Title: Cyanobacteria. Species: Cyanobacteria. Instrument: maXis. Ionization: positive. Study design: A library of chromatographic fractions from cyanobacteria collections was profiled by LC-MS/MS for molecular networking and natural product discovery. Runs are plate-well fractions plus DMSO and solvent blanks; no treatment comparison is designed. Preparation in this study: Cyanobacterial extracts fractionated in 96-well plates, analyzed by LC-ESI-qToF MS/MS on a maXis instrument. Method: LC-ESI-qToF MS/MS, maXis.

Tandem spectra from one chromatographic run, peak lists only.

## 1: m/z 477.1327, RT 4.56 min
319.223:100 475.204:74 191.106:74 423.284:70 332.192:66 463.236:62 167.067:60 109.060:55 195.096:55 475.285:51 226.097:50 331.186:50 462.237:50 459.202:49 271.166:49 281.112:45 379.265:45 215.116:44 337.210:44 259.100:43 95.085:43 161.132:43 151.075:42 213.056:42 233.128:41 456.264:41 441.301:41 149.129:40 149.095:39 243.145:39 367.182:39 136.084:39 159.119:39 220.179:39 283.135:39 461.235:39

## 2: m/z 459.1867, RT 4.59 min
426.276:100 273.219:37 427.282:36 153.050:22 174.065:18 175.070:18 203.106:16 159.114:15 107.085:14 283.133:12 145.097:11 177.131:11 295.169:11 209.140:10 240.081:10 109.100:10 457.195:10 150.141:9 341.202:9 187.120:9 191.038:9 215.182:9 151.074:9 245.124:9 413.261:9 201.089:9 219.173:9 384.198:9 176.116:9 297.094:9 193.090:8 126.096:8 177.087:8 203.052:8 217.154:8 191.066:8

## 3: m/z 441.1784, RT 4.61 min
167.032:100 423.252:37 229.123:27 273.219:27 424.251:25 187.146:25 189.087:24 169.046:23 168.035:22 175.076:20 257.225:20 289.210:20 275.235:19 274.228:19 195.065:18 209.078:17 177.089:16 276.238:16 131.082:16 221.082:16 153.052:15 161.063:14 269.185:13 395.255:13 270.093:12 133.099:12 170.047:12 405.243:11 315.166:11 161.132:11 272.210:11 125.098:11 143.818:11 219.139:11 283.129:11 193.117:11

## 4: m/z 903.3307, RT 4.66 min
463.243:100 464.244:30 465.259:11 441.260:8 359.951:6 361.228:6 181.048:6 549.752:5 181.118:5 299.313:5 350.892:5 513.270:5 423.259:5 330.930:5 389.198:5 630.270:5 367.194:4 460.271:4 207.098:4 476.258:4 362.928:4 460.229:4 624.996:4 442.259:4 479.242:4 481.256:4 482.265:4

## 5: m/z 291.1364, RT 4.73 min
160.132:100 261.108:100 273.213:81 263.996:65 171.114:57 264.997:57 281.998:57 266.915:55 139.022:53 173.030:52 223.065:52 217.060:50 221.098:50 266.028:50 175.146:49 231.139:49 250.118:49 267.016:49 135.130:49 175.075:47 190.164:47 191.145:47 235.094:47 269.104:47 275.201:47 214.057:46 262.125:46 281.133:46 149.136:45 262.989:45 190.035:44 204.991:44 269.055:44 277.130:44 99.100:43 137.021:43

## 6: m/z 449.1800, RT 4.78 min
173.021:100 447.251:98 273.217:42 249.109:21 178.002:20 124.085:19 163.079:18 359.145:18 294.938:17 132.053:16 300.344:16 325.158:15 237.094:15 201.169:15 272.122:15 313.306:15 233.131:15 410.282:15 325.237:14 151.145:14 191.038:14 189.162:13 298.106:13 147.078:13 308.164:13 405.244:13 157.058:13 174.023:13 286.147:13 373.194:13 411.251:13 119.085:12 274.224:12 403.283:12 407.265:12 446.264:12

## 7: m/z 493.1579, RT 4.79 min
449.263:100 450.268:48 451.272:19 491.192:14 209.143:12 277.143:12 173.023:11 393.194:11 463.218:11 397.153:11 174.100:9 287.157:9 313.168:9 201.087:8 203.104:8 380.165:8 390.071:8 175.028:7 277.082:7 402.748:7 452.276:7 467.276:7 230.145:7 292.105:7 343.117:7 381.240:7 394.295:7 397.193:7 454.307:7 215.063:7 453.282:7 125.097:7 468.286:7 473.250:7 189.052:7 466.496:7

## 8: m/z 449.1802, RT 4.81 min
173.019:100 447.246:33 174.030:8 191.033:7 234.071:7 239.114:7 383.123:7 291.873:6 227.199:6 276.237:6 357.187:6 253.015:5 273.239:5 175.096:5 226.109:5 411.149:5 220.182:5 346.149:5 199.960:5 263.122:5 275.124:5 149.136:5 241.193:5 241.125:5 446.280:5 131.920:5 170.010:5 301.181:5 213.142:5 274.220:5 317.103:5 137.059:5 214.043:5 278.082:5 197.055:4 199.063:4

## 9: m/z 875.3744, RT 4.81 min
449.267:100 450.269:26 173.019:24 447.242:13 174.018:13 451.279:12 453.258:11 226.947:10 441.286:9 301.200:9 414.403:8 589.226:8 344.992:8 359.219:8 467.326:8 403.231:8 449.198:8 495.265:8 523.260:8 687.467:8 481.253:7 871.246:7 542.290:7 732.194:7 801.026:7 204.117:7 314.183:7 451.238:7 453.230:7 257.105:7 437.189:7 461.306:7 501.283:7 582.253:7 317.014:6 393.209:6

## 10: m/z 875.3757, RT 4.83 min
449.266:100 450.268:59 173.018:29 483.258:14 447.245:13 481.299:13 72.907:12 537.312:11 294.982:9 174.021:9 844.525:9 351.094:9 288.872:8 406.955:8 435.248:8 451.093:8 133.980:8 281.116:8 488.900:8 453.264:8 477.223:8 226.953:8 367.149:7 448.259:7 846.608:7 417.276:7 705.150:7 395.184:7 417.223:7 584.916:7 195.097:7 430.912:7 450.827:7 600.275:7 705.631:7 445.238:7

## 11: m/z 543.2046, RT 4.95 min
395.180:100 541.273:43 479.221:42 483.257:38 464.255:35 541.321:31 466.513:28 540.306:28 326.146:28 371.152:28 231.048:27 223.124:27 466.302:26 532.081:26 234.031:25 369.138:24 367.202:24 329.163:23 409.186:23 273.226:23 497.264:23 151.066:22 418.997:22 500.068:22 315.139:21 195.066:21 243.134:21 191.002:21 239.108:21 482.259:21 163.067:20 293.054:20 396.190:20 463.238:20 511.267:20 261.123:20

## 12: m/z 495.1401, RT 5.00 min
281.110:100 479.276:72 493.258:68 493.217:65 381.165:59 463.250:50 381.200:49 492.207:47 231.132:45 325.177:45 333.198:44 175.072:43 357.143:42 226.944:42 410.207:42 347.101:39 297.116:37 308.132:36 343.194:36 288.913:34 159.041:34 352.157:33 151.080:31 123.051:30 187.074:30 218.123:30 363.141:30 455.304:30 127.072:30 311.153:29 393.187:29 229.051:29 449.020:29 337.201:28 179.185:28 256.126:28

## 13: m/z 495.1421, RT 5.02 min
281.114:100 282.118:52 493.256:49 447.262:40 475.232:32 147.077:29 381.172:26 259.130:26 481.272:25 479.272:25 151.075:24 263.162:24 493.211:23 292.139:23 295.132:23 249.156:22 189.093:22 216.124:22 463.214:22 477.227:21 329.203:20 462.253:20 363.152:20 297.146:19 245.151:19 326.188:18 369.203:18 349.088:16 434.211:16 177.084:16 257.110:16 308.148:16 362.932:16 217.121:15 223.076:15 240.112:15

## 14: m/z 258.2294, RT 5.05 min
239.120:100 157.103:98 234.086:95 203.021:94 217.093:94 216.132:92 143.039:87 232.105:85 256.265:85 111.985:77 211.087:77 159.134:76 131.086:74 151.071:74 167.039:74 247.031:74 177.092:73 238.189:73 256.117:73 121.095:71 173.129:71 204.136:71 217.988:71 109.060:69 162.975:69 175.085:69 147.111:68 165.159:68 157.992:66 215.118:66 219.114:66 145.098:64 176.145:64 211.116:64 218.088:64 219.032:64

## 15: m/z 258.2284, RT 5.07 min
161.096:100 204.136:94 197.042:82 151.125:62 123.082:60 242.099:60 185.976:57 151.076:56 196.090:56 147.950:55 193.087:53 159.024:52 113.067:51 123.111:51 145.096:50 179.967:50 249.122:50 99.019:49 151.098:49 185.049:47 256.261:47 138.135:46 147.051:46 188.069:46 189.088:46 205.139:46 226.086:46 156.037:45 189.161:45 241.285:45 174.134:44 197.967:44 212.947:44 137.003:43 229.210:43 217.017:42

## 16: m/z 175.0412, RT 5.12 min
132.003:100 119.083:72 173.077:70 132.056:68 166.081:60 131.051:59 117.067:52 130.123:48 142.947:47 128.063:46 160.052:46 173.145:45 158.114:41 127.063:40 156.968:40 168.963:38 145.065:37 140.953:36

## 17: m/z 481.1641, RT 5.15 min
449.228:100 197.057:93 479.237:36 281.113:33 479.269:23 450.231:22 463.245:19 198.061:19 261.143:18 447.245:18 431.218:17 379.186:15 175.072:15 297.109:14 448.219:14 213.050:14 177.085:12 446.238:11 217.121:11 445.226:11 231.061:11 405.202:11 464.248:11 272.174:10 282.117:9 461.219:9 329.131:9 451.236:8 175.110:8 229.118:8 214.058:8 311.121:7 280.102:7 318.203:7 466.227:7 215.060:6

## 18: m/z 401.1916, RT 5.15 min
273.220:100 383.254:86 173.129:46 145.100:40 121.100:33 151.120:32 201.169:31 203.138:29 365.249:28 187.147:26 159.116:24 199.148:24 316.200:24 177.128:23 255.205:22 135.079:22 165.128:20 135.116:20 271.211:19 189.161:19 93.066:19 274.223:19 131.086:18 162.139:18 347.227:18 201.123:17 331.184:17 193.161:17 119.082:17 239.140:16 149.094:16 163.076:16 176.111:16 181.085:16 227.154:16 384.251:16

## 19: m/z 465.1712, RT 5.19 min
463.241:100 447.252:98 365.168:39 449.257:39 445.252:37 349.181:36 255.208:36 245.152:32 432.230:32 351.186:28 396.257:27 446.231:27 197.057:26 362.179:26 448.257:26 395.220:25 462.285:23 318.227:23 262.928:22 215.104:22 395.253:22 444.236:22 247.090:21 314.239:21 333.136:20 299.176:20 106.041:20 175.078:19 217.156:19 215.137:19 225.060:19 257.223:19 422.278:19 450.291:19 364.166:18 213.043:18

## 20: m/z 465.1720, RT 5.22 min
447.247:100 463.241:87 395.252:46 197.055:43 449.263:42 448.255:35 365.170:33 413.265:24 348.165:24 430.248:23 349.173:18 396.261:16 281.112:16 245.147:15 455.232:14 367.187:14 203.183:14 393.200:14 446.243:14 292.128:13 293.154:13 450.269:13 177.090:13 317.036:13 186.063:12 389.225:12 159.116:12 426.780:12 175.077:12 205.114:12 323.161:12 410.798:12 237.217:12 274.216:12 233.152:11 313.210:11

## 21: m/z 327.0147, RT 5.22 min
251.045:100 152.061:82 285.287:82 153.066:78 215.026:76 309.181:63 233.035:59 224.082:57 233.073:50 228.903:44 141.071:43 234.049:40 203.081:39 227.085:38 216.026:37 260.081:37 151.052:37 228.091:37 311.168:37 143.104:36 165.129:36 225.113:36 229.095:36 267.263:35 189.088:34 215.098:34 235.156:34 246.115:33 309.065:33 187.017:32 243.137:32 168.051:31 248.130:31 267.165:31 176.077:30 215.054:30

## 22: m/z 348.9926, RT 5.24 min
347.253:100 231.051:82 199.105:78 161.093:74 205.119:72 138.971:70 97.992:66 249.983:65 157.085:63 167.067:63 233.154:63 292.925:63 173.098:62 158.961:61 221.163:61 136.977:59 186.136:59 203.112:59 191.063:58 347.222:58 173.137:57 235.207:57 330.096:57 346.146:57 290.868:55 328.121:55 107.087:54 121.097:54 248.908:54 269.111:54 138.067:53 169.010:53 287.117:53 331.145:53 305.257:51 147.143:50

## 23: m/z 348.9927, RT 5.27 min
346.146:100 319.219:70 237.165:55 290.998:50 156.092:50 269.107:49 205.130:43 317.202:43 311.111:41 329.351:41 194.056:40 295.067:40 249.112:39 346.233:39 208.924:38 241.066:38 291.081:38 291.143:38 302.890:38 347.174:38 342.085:37 347.254:37 175.075:37 327.073:37 215.112:36 218.158:36 275.170:36 317.046:36 329.098:36 346.316:36 347.201:36 109.062:35 131.080:35 295.186:35 189.096:34 213.132:34

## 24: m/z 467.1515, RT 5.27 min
465.259:100 447.246:68 395.255:55 413.266:37 197.053:36 449.260:36 448.249:36 396.252:28 193.062:22 361.713:21 213.095:19 364.154:19 450.261:19 175.077:18 366.185:18 158.976:18 273.180:18 430.103:18 246.165:17 273.216:17 382.740:16 281.118:16 312.260:16 383.145:16 437.746:16 177.052:16 354.236:16 131.085:15 165.126:15 231.103:15 319.221:15 391.179:15 149.062:15 160.122:15 210.009:15 271.059:15

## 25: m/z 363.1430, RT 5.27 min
361.231:100 294.158:96 137.042:67 212.013:66 199.094:64 199.149:64 221.119:64 267.129:64 361.285:63 165.019:62 211.144:60 181.105:59 289.116:58 335.187:58 314.980:56 242.278:55 119.071:53 360.219:52 301.203:51 177.023:49 345.181:44 161.056:40

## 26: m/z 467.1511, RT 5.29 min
465.259:100 447.249:62 395.252:60 413.263:41 281.109:21 197.059:20 365.177:18 396.250:18 364.162:16 448.253:16 175.073:15 450.283:14 191.104:14 256.205:13 389.245:13 297.104:13 273.224:12 433.230:11 464.271:11 311.159:11 405.230:10 379.679:10 324.182:10 167.036:9 255.101:9 409.270:9 434.243:9 309.243:9 389.025:9 429.245:8 177.123:8 187.071:8 193.045:8 269.159:8 363.180:8 131.073:8

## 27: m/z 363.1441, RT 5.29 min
361.236:100 158.972:56 235.119:50 152.179:45 360.072:43 310.147:41 232.071:40 263.163:40 267.145:39 268.080:38 332.170:38 343.233:37 252.148:37 352.194:36 239.105:35 99.038:34 300.178:33 329.163:33 319.186:32 360.756:32 239.135:31 299.193:31 277.912:30 361.145:30

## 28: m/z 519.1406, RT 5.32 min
501.230:100 393.130:42 502.234:39 345.139:35 517.221:35 154.021:34 217.017:31 287.063:31 197.052:30 477.260:26 477.218:26 195.099:25 433.162:23 173.134:22 154.053:21 215.116:21 151.111:20 207.021:20 267.107:20 167.070:20 273.143:20 110.980:19 162.067:19 275.077:19 431.156:19 490.040:19 127.106:19 214.092:19 247.134:19 363.183:19 435.214:19 246.128:18 275.230:18 501.100:18 219.011:18 297.103:18

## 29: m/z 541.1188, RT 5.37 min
462.236:100 395.180:82 151.071:72 539.312:59 539.259:49 538.709:46 525.313:44 482.294:41 490.247:39 481.247:37 201.157:37 387.281:37 266.989:36 152.960:35 149.056:33 306.033:33 527.213:33 172.084:32 197.055:32 509.244:32 243.007:31 229.007:31 415.140:31 237.974:30 321.176:30 276.978:29 526.327:29 173.077:29 427.182:29 510.255:29 305.184:28 364.234:28 402.205:28 187.037:27 229.117:27 235.152:27

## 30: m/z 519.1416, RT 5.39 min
501.230:100 217.013:28 502.230:27 245.009:22 275.235:22 287.060:21 219.171:16 187.144:16 433.169:14 109.100:14 491.243:14 165.126:11 188.153:11 420.147:10 313.071:10 503.227:10 256.215:9 145.100:8 151.111:8 125.094:8 135.117:8 154.024:8 257.219:8 437.166:8 146.104:7 327.092:7 177.054:7 273.217:7 180.078:7 147.115:7 201.169:7 463.240:7 481.283:6 381.135:6 273.041:6 241.198:6
